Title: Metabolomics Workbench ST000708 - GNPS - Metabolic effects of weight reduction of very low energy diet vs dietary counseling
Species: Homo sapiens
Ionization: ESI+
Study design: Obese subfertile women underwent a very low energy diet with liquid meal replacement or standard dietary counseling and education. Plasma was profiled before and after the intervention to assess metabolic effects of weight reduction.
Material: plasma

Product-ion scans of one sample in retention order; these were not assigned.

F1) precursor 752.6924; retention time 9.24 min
88.1124, 364 | 439.3802, 47 | 547.4670, 73 | 711.5726, 17 | 752.6921, 999

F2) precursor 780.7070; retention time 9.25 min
88.1137, 123 | 102.1293, 39 | 184.0729, 69 | 221.0462, 22 | 369.3624, 22 | 475.3294, 20 | 523.4753, 102 | 575.5264, 32 | 577.5162, 188 | 597.4908, 23 | 627.5286, 42 | 640.6283, 110 | 721.4706, 70 | 721.5109, 25 | 745.6008, 55 | 745.6238, 173 | 762.5483, 21 | 780.6956, 999

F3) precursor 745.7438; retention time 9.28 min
80.9464, 18 | 88.0756, 18 | 88.1122, 599 | 184.0737, 112 | 461.3590, 20 | 465.3725, 20 | 471.4254, 26 | 491.4153, 20 | 545.4500, 33 | 573.4828, 112 | 601.5073, 22 | 604.5376, 74 | 687.5638, 598 | 727.6165, 65 | 745.7419, 999

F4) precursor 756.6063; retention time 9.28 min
184.0719, 29 | 337.2408, 142 | 369.3482, 8 | 397.2827, 15 | 397.2962, 8 | 603.5298, 10 | 687.5760, 8 | 696.5834, 243 | 697.4761, 9 | 756.6006, 999

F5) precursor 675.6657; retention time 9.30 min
360.3517, 156 | 640.6277, 999 | 675.6649, 100

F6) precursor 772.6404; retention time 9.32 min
161.1341, 21 | 184.0746, 66 | 319.2265, 21 | 499.3818, 101 | 501.3959, 101 | 527.4124, 45 | 549.4923, 446 | 687.5665, 631 | 690.5895, 52 | 710.5478, 46 | 772.6428, 999

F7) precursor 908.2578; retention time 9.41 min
221.0782, 36 | 281.0448, 25 | 341.0116, 14 | 355.0706, 46 | 356.0684, 23 | 357.0659, 15 | 357.0800, 12 | 429.0891, 63 | 430.0872, 30 | 431.0776, 26 | 597.4981, 25 | 599.4852, 17 | 599.5135, 13 | 625.5065, 15 | 891.2145, 20 | 891.7308, 21 | 905.3541, 12 | 908.2562, 999

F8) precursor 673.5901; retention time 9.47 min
147.1164, 41 | 161.1297, 45 | 205.1919, 36 | 305.2437, 113 | 367.3171, 30 | 367.3379, 60 | 367.3749, 31 | 369.3529, 888 | 385.3018, 31 | 673.6000, 999

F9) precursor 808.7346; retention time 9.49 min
88.1134, 235 | 184.0730, 43 | 262.2513, 10 | 521.4620, 37 | 547.4705, 11 | 549.4877, 166 | 551.5024, 8 | 577.5198, 109 | 603.5290, 7 | 625.5197, 28 | 749.4978, 19 | 749.5304, 7 | 749.5528, 7 | 773.5992, 8 | 806.1072, 10 | 808.7316, 999

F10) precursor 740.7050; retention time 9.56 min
439.3719, 356 | 440.3827, 655 | 441.3831, 605 | 465.3914, 313 | 466.3951, 904 | 467.3992, 999 | 468.4141, 141 | 469.4163, 136 | 494.4286, 314 | 495.4318, 455 | 522.4579, 146 | 523.4643, 178 | 550.4917, 222 | 551.4941, 426 | 552.5077, 131 | 553.5112, 226 | 578.5212, 227 | 579.5288, 499

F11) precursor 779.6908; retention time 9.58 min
221.0470, 124 | 222.0487, 76 | 461.2904, 43 | 473.3317, 88 | 474.3289, 218 | 481.4231, 84 | 482.4183, 86 | 519.4443, 57 | 520.4407, 56 | 536.4742, 62 | 562.4969, 50 | 573.4753, 42 | 714.5751, 45 | 726.6174, 99 | 744.6213, 999 | 761.6505, 39 | 762.6362, 142 | 777.2261, 37

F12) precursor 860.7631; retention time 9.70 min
88.1128, 33 | 549.4854, 999 | 577.5203, 80 | 587.4681, 33 | 843.7064, 170

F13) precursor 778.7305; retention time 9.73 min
479.4083, 372 | 481.4245, 999 | 491.4051, 157 | 493.4215, 170 | 505.4232, 328 | 507.4393, 147 | 519.4382, 513 | 521.4525, 88 | 533.4547, 226 | 535.4705, 112 | 547.4684, 195 | 561.4879, 481 | 563.5010, 80 | 575.5026, 290 | 577.5140, 73 | 589.5187, 195 | 603.5296, 65 | 743.6188, 172

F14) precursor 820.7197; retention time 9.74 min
473.3331, 26 | 519.4451, 49 | 520.4420, 42 | 521.4510, 59 | 522.4586, 54 | 523.4665, 100 | 547.4756, 38 | 548.4756, 31 | 549.4874, 32 | 574.4778, 37 | 575.4937, 49 | 743.6004, 33 | 743.6254, 48 | 785.6439, 32 | 785.6837, 65 | 803.6552, 33 | 803.6856, 91 | 820.7272, 999

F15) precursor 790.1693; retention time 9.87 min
184.0724, 323 | 186.0800, 52 | 493.4292, 317 | 517.4421, 173 | 545.5011, 178 | 551.4780, 259 | 551.5017, 999 | 551.5220, 268 | 772.5433, 238

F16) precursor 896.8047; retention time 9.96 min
573.4881, 71 | 574.4897, 183 | 575.4948, 225 | 576.5032, 118 | 577.5073, 117 | 597.4853, 307 | 598.4905, 55 | 599.5027, 999 | 601.5162, 327 | 622.4872, 34 | 623.4962, 53 | 624.5070, 39 | 625.5120, 75 | 861.7313, 64 | 879.7394, 612

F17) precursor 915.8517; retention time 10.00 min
88.1131, 159 | 602.5212, 76 | 603.5333, 484 | 604.5365, 999 | 616.4996, 70 | 898.7555, 283

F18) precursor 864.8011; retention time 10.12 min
88.1128, 177 | 551.4977, 36 | 551.5193, 18 | 575.5026, 10 | 577.5209, 74 | 591.5043, 10 | 600.5051, 12 | 847.7311, 19 | 861.9199, 8 | 862.0359, 24 | 864.7940, 999

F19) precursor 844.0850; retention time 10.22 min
545.4810, 487 | 825.7798, 999

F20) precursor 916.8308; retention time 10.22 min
88.1131, 99 | 264.2712, 7 | 603.5317, 27 | 605.5486, 113 | 612.5948, 6 | 612.6213, 5 | 856.7574, 9 | 881.7412, 6 | 899.7739, 35 | 913.8661, 7 | 916.8242, 999

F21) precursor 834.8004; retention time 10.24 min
263.2363, 33 | 535.4706, 756 | 537.4859, 868 | 547.4716, 153 | 549.4868, 378 | 561.4864, 948 | 563.5019, 597 | 575.5015, 999 | 577.5150, 104 | 589.5181, 268 | 591.5325, 36 | 603.5334, 63 | 817.7274, 83 | 832.0808, 42

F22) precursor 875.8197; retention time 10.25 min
263.2344, 34 | 573.4878, 36 | 574.4896, 135 | 575.4983, 574 | 576.5041, 999 | 577.5117, 765 | 578.5173, 928 | 579.5236, 239 | 580.5267, 173 | 599.5017, 41 | 600.5039, 237 | 601.5118, 708 | 602.5179, 970 | 603.5275, 149 | 604.5323, 206 | 840.7371, 100 | 858.7540, 651 | 872.9836, 45

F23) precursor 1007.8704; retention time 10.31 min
100.1119, 14 | 101.1107, 23 | 102.1293, 100 | 103.1323, 13 | 228.2629, 12 | 577.5743, 15 | 599.5204, 10 | 627.5147, 32 | 628.5263, 46 | 639.4312, 15 | 827.7011, 22 | 853.7246, 12 | 879.7403, 12 | 904.7640, 18 | 906.7626, 61 | 947.6214, 19 | 947.6639, 25 | 1007.8746, 999

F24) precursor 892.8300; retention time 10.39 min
88.1129, 130 | 323.0910, 15 | 552.5278, 29 | 575.5013, 25 | 576.5007, 32 | 577.5034, 10 | 577.5255, 74 | 593.5199, 20 | 604.5414, 15 | 612.6194, 5 | 614.6141, 20 | 618.5043, 10 | 815.6534, 9 | 827.6394, 53 | 857.7087, 48 | 857.7791, 42 | 875.7938, 49 | 892.8206, 999

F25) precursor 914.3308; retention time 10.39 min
608.8557, 26 | 609.8647, 300 | 610.8721, 357 | 611.8785, 231 | 612.8830, 133 | 613.8924, 55 | 914.3247, 999

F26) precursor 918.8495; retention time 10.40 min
88.1128, 62 | 612.8826, 75 | 613.8885, 999 | 614.8938, 749 | 615.8953, 41 | 918.8461, 376

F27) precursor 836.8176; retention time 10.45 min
523.4706, 36 | 535.4696, 74 | 537.4866, 922 | 549.4876, 229 | 551.5027, 231 | 563.5022, 999 | 565.5184, 113 | 577.5182, 796 | 591.5344, 178 | 819.7422, 39

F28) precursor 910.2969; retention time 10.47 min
575.5035, 25 | 577.5237, 38 | 599.5055, 80 | 601.5172, 129 | 603.5355, 134 | 605.5482, 44 | 605.8414, 88 | 606.8484, 151 | 607.8522, 191 | 608.8536, 125 | 608.8858, 30 | 609.8651, 114 | 610.8732, 79 | 611.8827, 76 | 627.5289, 94 | 883.7822, 58 | 900.7991, 58 | 910.2990, 999

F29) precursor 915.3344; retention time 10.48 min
601.5209, 10 | 609.8610, 27 | 610.8715, 322 | 611.8797, 342 | 612.8839, 193 | 613.8911, 69 | 615.5356, 13 | 617.5465, 13 | 915.3324, 999

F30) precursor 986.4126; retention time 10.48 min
60.0824, 77 | 88.1124, 999 | 102.1255, 605 | 103.1301, 68 | 386.3141, 65 | 590.5065, 242 | 603.5460, 245

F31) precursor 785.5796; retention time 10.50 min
184.0733, 999 | 184.1025, 102 | 185.0749, 115 | 313.2987, 50 | 369.3487, 493 | 421.2072, 58 | 767.6205, 104

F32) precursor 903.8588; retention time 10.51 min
578.5212, 35 | 601.5155, 70 | 602.5198, 136 | 603.5329, 565 | 604.5367, 999 | 605.5430, 87 | 606.5474, 124 | 629.5430, 39 | 630.5526, 65 | 886.7916, 132

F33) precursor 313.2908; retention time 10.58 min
57.0721, 38 | 81.0696, 49 | 91.0548, 773 | 95.0845, 50 | 121.0312, 31 | 149.0228, 999 | 149.0433, 84 | 161.1302, 65 | 205.0875, 261 | 217.1929, 54 | 257.2351, 128 | 271.1316, 48 | 296.2128, 75

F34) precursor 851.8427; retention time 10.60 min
549.4890, 94 | 550.4912, 174 | 551.5032, 482 | 552.5063, 726 | 577.5187, 637 | 578.5221, 999 | 580.5368, 63 | 605.5502, 47 | 606.5532, 119 | 834.7632, 43 | 849.0683, 31

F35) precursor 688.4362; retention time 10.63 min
161.1274, 64 | 369.3493, 999 | 503.3015, 62

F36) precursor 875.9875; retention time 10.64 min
573.4885, 31 | 575.5029, 521 | 576.5087, 763 | 577.5192, 999 | 578.5249, 722 | 579.5374, 209 | 601.5162, 337 | 602.5204, 742 | 603.5330, 537 | 604.5249, 97 | 605.5434, 57 | 858.7643, 103 | 859.7638, 50

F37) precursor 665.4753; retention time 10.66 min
367.3311, 116 | 369.3509, 999 | 370.3569, 418 | 630.5531, 95

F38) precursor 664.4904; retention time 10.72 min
233.2213, 256 | 309.1963, 59 | 369.3528, 999 | 370.3915, 32 | 495.2736, 37 | 496.2494, 75 | 608.3493, 83 | 629.5175, 246 | 629.5419, 433 | 646.5405, 128 | 647.4075, 299 | 647.5512, 213

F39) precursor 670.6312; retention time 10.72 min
135.1135, 31 | 162.1329, 34 | 244.2151, 41 | 259.2415, 41 | 369.3540, 189 | 370.3536, 589 | 371.3596, 999 | 372.3630, 792 | 373.3646, 290 | 653.6065, 35 | 670.6309, 782

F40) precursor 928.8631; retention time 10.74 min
289.2528, 72 | 315.2675, 55 | 339.2919, 59 | 341.3046, 78 | 577.5182, 139 | 579.5321, 471 | 599.5037, 76 | 601.5189, 283 | 603.5357, 253 | 605.5491, 911 | 607.5667, 150 | 627.5333, 998 | 629.5482, 999 | 631.5632, 420 | 633.5807, 62 | 655.5665, 467 | 893.7946, 94 | 911.8063, 714

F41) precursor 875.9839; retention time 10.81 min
265.2512, 32 | 575.5027, 562 | 576.5055, 999 | 577.5149, 436 | 577.5546, 45 | 578.5209, 880 | 593.5002, 50 | 601.5203, 457 | 602.5213, 842 | 603.5245, 109 | 604.5305, 128 | 605.5455, 85 | 840.7259, 54 | 858.7600, 272 | 872.9894, 53

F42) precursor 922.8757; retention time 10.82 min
88.1115, 102 | 551.5106, 9 | 577.5456, 7 | 578.5330, 18 | 579.5292, 18 | 580.5306, 7 | 601.5139, 10 | 603.5753, 6 | 605.5500, 12 | 606.5378, 6 | 622.6110, 11 | 623.4785, 10 | 862.8058, 10 | 887.6344, 7 | 904.7086, 7 | 905.7745, 7 | 919.8467, 7 | 922.8716, 999

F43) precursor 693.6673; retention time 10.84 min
161.1306, 32 | 369.3511, 755 | 370.3556, 999

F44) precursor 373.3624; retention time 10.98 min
81.0737, 39 | 109.0984, 45 | 120.0857, 23 | 122.1181, 55 | 136.1229, 33 | 148.1202, 70 | 163.1343, 36 | 163.1416, 36 | 178.1634, 29 | 179.1699, 19 | 218.1900, 21 | 220.2024, 74 | 263.2431, 116 | 271.9442, 94 | 291.2847, 37 | 314.1571, 25 | 356.1245, 47 | 373.3661, 999

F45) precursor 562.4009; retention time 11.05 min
88.1139, 172 | 359.1718, 41 | 545.2029, 17 | 562.3997, 999

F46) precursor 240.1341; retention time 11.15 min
84.0794, 69 | 85.0410, 521 | 105.0677, 23 | 127.0487, 25 | 127.0871, 714 | 139.0122, 27 | 149.0203, 55 | 155.0635, 28 | 155.1188, 47 | 157.9682, 57 | 177.0557, 50 | 180.9781, 86 | 197.1017, 42 | 198.0942, 167 | 198.1211, 141 | 198.1454, 42 | 240.1343, 999

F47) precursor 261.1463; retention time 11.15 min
54.9879, 77 | 81.0724, 94 | 95.0818, 68 | 98.9772, 999 | 99.9788, 119 | 135.1134, 81 | 140.0027, 185 | 140.0116, 82 | 141.0071, 289 | 158.9939, 131 | 159.9925, 88 | 160.0367, 220 | 163.1474, 133 | 201.0668, 99 | 201.0858, 148 | 219.1211, 206 | 226.1189, 104 | 242.9657, 108

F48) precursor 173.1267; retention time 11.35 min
54.9392, 61 | 69.9660, 134 | 71.9423, 69 | 89.0354, 405 | 91.0527, 117 | 112.9645, 50 | 113.0598, 37 | 113.9514, 539 | 117.0779, 38 | 127.0747, 39 | 131.0821, 999 | 131.1027, 57 | 154.9780, 592 | 155.0818, 58 | 155.1067, 131 | 173.1286, 921

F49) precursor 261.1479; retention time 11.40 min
98.9777, 999 | 99.9799, 424 | 135.1222, 88 | 140.0023, 505 | 141.0050, 339 | 158.9920, 138 | 159.0324, 348 | 159.9610, 95 | 160.0036, 329 | 160.0337, 179 | 200.0611, 89 | 201.0625, 133 | 201.1007, 98 | 226.1178, 132 | 226.1845, 132 | 244.1208, 118 | 244.1540, 103 | 261.1519, 274

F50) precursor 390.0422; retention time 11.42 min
73.0493, 227 | 201.1466, 134 | 229.1783, 143 | 252.9072, 56 | 264.0197, 153 | 266.9975, 115 | 268.9871, 193 | 329.8904, 214 | 329.9928, 160 | 346.0229, 88 | 348.1832, 132 | 349.0497, 176 | 355.0734, 999 | 355.2520, 89 | 355.2915, 633 | 357.0561, 178 | 357.0803, 256 | 373.2232, 182

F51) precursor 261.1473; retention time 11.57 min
98.9759, 999 | 99.9783, 230 | 113.0688, 83 | 140.0019, 251 | 141.0067, 145 | 158.9908, 99 | 159.0049, 129 | 159.0348, 280 | 159.9672, 62 | 159.9942, 139 | 160.0374, 189 | 201.0513, 73 | 201.0670, 194 | 201.1125, 73 | 219.0968, 166 | 219.1294, 58 | 226.1825, 59 | 244.1923, 107

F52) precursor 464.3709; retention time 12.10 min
73.0479, 43 | 74.0981, 529 | 88.1135, 72 | 147.0676, 35 | 207.0275, 41 | 223.0609, 82 | 341.0131, 111 | 343.0183, 409 | 429.0749, 50 | 429.1046, 80 | 431.0867, 394 | 447.1147, 630 | 447.3130, 20 | 447.3398, 20 | 464.3759, 999

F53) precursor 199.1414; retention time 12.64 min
57.9362, 155 | 85.9415, 65 | 98.9614, 287 | 98.9752, 270 | 113.9850, 108 | 115.0493, 62 | 116.9481, 245 | 126.9684, 46 | 129.1023, 64 | 138.9650, 34 | 157.0974, 362 | 157.1323, 90 | 157.9739, 999 | 158.0111, 144 | 180.9781, 94 | 181.0875, 42 | 181.1217, 65 | 199.1433, 914

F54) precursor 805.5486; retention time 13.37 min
413.2657, 203 | 414.2698, 275 | 415.2755, 147 | 622.4808, 80 | 743.4506, 18 | 745.5090, 13 | 746.4763, 44 | 746.5229, 22 | 788.8522, 14 | 805.5507, 999

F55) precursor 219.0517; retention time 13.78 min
54.9887, 49 | 98.9757, 999 | 158.9954, 109 | 159.0327, 270 | 203.1423, 58

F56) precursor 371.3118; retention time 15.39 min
55.0592, 40 | 73.0466, 46 | 88.1141, 63 | 101.0601, 116 | 111.0432, 152 | 129.0546, 474 | 147.0641, 146 | 241.1807, 149 | 250.9689, 51 | 259.1908, 159 | 266.9954, 258 | 268.2591, 44 | 281.0520, 94 | 354.3610, 50 | 354.3696, 40 | 354.3783, 50 | 355.0697, 332 | 371.3140, 999

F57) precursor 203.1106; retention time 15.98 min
60.0473, 193 | 82.9995, 914 | 101.0098, 743 | 101.9517, 194 | 102.0923, 781 | 102.1292, 408 | 111.0065, 40 | 115.0560, 41 | 143.0201, 75 | 143.0552, 999 | 145.0634, 46 | 155.0837, 48 | 161.0592, 37 | 161.0965, 128 | 161.9693, 79 | 162.0069, 37 | 185.1332, 39 | 203.1109, 370

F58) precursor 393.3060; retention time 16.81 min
71.0873, 42 | 149.0233, 999 | 150.0266, 895 | 151.0283, 560 | 167.0338, 107 | 168.0360, 112 | 169.0390, 83 | 263.1547, 32 | 280.1632, 69 | 281.1649, 88

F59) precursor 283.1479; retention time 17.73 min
96.9518, 124 | 102.9687, 578 | 104.9922, 38 | 114.9620, 999 | 127.0884, 39 | 162.9897, 246 | 163.0259, 342 | 171.0235, 299 | 181.9816, 50 | 196.1434, 37 | 199.0813, 35 | 222.9662, 60 | 223.0470, 153 | 223.0784, 70 | 223.0949, 37 | 224.1052, 51 | 227.0857, 251 | 265.2481, 46

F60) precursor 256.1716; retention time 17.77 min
59.0510, 60 | 77.0393, 36 | 84.0817, 117 | 85.0413, 107 | 102.0917, 42 | 105.0342, 319 | 113.9513, 179 | 127.0500, 47 | 127.0864, 299 | 154.9769, 352 | 155.0792, 51 | 163.0744, 713 | 195.9537, 182 | 196.0046, 61 | 197.0928, 84 | 214.1170, 44 | 214.1548, 186 | 239.1377, 999

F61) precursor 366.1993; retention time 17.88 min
88.1126, 327 | 101.0581, 60 | 139.0146, 75 | 181.0608, 106 | 201.0448, 72 | 223.0665, 38 | 223.1073, 269 | 265.1364, 67 | 279.0916, 999 | 279.1183, 95 | 280.9015, 64 | 282.1625, 138 | 282.1813, 181 | 283.1821, 59 | 305.9558, 44 | 324.1935, 165 | 349.2003, 35 | 349.2296, 142

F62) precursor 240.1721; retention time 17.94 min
84.0818, 44 | 85.0407, 467 | 127.0862, 999 | 149.0231, 86 | 156.0763, 48 | 177.0512, 31 | 198.0909, 110 | 198.1233, 90

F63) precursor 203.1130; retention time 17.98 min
82.9988, 999 | 101.0089, 780 | 101.9496, 99 | 102.0912, 130 | 111.0049, 39 | 143.0190, 106 | 143.0332, 42 | 143.0544, 902 | 161.0641, 78 | 161.0875, 47 | 185.0883, 44 | 186.1168, 33 | 203.1106, 407

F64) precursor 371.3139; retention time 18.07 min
101.0591, 246 | 111.0428, 178 | 129.0534, 999 | 147.0670, 325 | 174.1296, 154 | 218.9498, 172 | 232.9207, 178 | 241.1814, 525 | 266.9566, 152 | 270.1508, 383 | 292.9966, 159 | 310.9335, 288 | 311.0145, 226 | 354.1782, 164 | 354.2272, 351 | 354.3613, 263 | 354.3720, 219 | 355.0831, 505

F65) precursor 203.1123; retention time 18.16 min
82.9990, 999 | 98.9747, 37 | 101.0087, 687 | 101.9520, 108 | 101.9697, 32 | 102.0920, 121 | 111.0020, 53 | 119.0202, 54 | 124.9910, 36 | 142.9745, 51 | 143.0190, 141 | 143.0559, 733 | 144.0592, 35 | 161.0949, 66 | 161.9681, 46 | 162.0040, 41 | 186.0939, 33 | 203.1128, 310

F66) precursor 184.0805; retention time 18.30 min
82.9988, 999 | 84.0822, 33 | 101.0094, 448 | 101.1089, 55 | 101.9505, 119 | 111.0032, 40 | 124.0246, 575 | 142.0887, 41 | 143.0166, 34 | 143.0546, 418 | 161.0652, 36 | 184.0804, 299

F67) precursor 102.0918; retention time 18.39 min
60.0482, 999 | 60.0850, 63 | 102.0940, 709

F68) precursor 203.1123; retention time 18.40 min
60.0528, 93 | 82.9996, 999 | 85.9640, 44 | 101.0092, 928 | 101.0192, 120 | 101.9504, 290 | 102.0972, 392 | 111.0066, 50 | 119.0193, 105 | 143.0154, 286 | 143.0537, 992 | 161.0890, 352 | 161.9696, 152 | 162.0073, 61 | 203.1136, 537

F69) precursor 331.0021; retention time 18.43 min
91.0599, 195 | 92.0587, 173 | 98.9843, 999 | 149.0238, 293 | 150.0252, 310 | 174.9962, 225 | 176.9867, 403 | 205.0772, 57 | 206.0864, 72 | 210.8680, 58 | 253.0001, 471 | 253.0238, 48 | 254.9946, 346 | 255.0123, 64 | 314.1363, 89 | 314.1524, 224 | 331.0011, 745

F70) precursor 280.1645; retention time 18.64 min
98.9757, 999 | 99.9792, 207 | 113.0606, 83 | 137.0348, 90 | 149.0235, 292 | 150.0265, 271 | 158.9954, 314 | 159.0320, 413 | 159.9996, 241 | 160.0367, 378 | 196.1070, 87 | 201.0467, 198 | 202.0502, 370 | 219.0563, 73 | 219.0879, 110 | 220.0572, 311 | 220.0954, 184 | 238.1556, 200

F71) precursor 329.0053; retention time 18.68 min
80.9751, 57 | 98.9842, 999 | 174.9907, 414 | 176.9897, 248 | 250.9964, 119 | 251.0099, 32 | 252.9994, 517 | 329.0051, 968

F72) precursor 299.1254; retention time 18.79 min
57.0717, 43 | 96.9508, 183 | 112.9290, 44 | 130.9384, 819 | 156.1034, 41 | 172.9426, 38 | 180.9803, 56 | 187.0002, 999 | 194.9253, 73 | 196.9570, 48 | 216.9499, 106 | 236.9323, 39 | 243.0635, 440 | 280.9336, 47 | 280.9633, 45 | 281.1918, 43 | 282.1456, 37 | 299.1245, 556
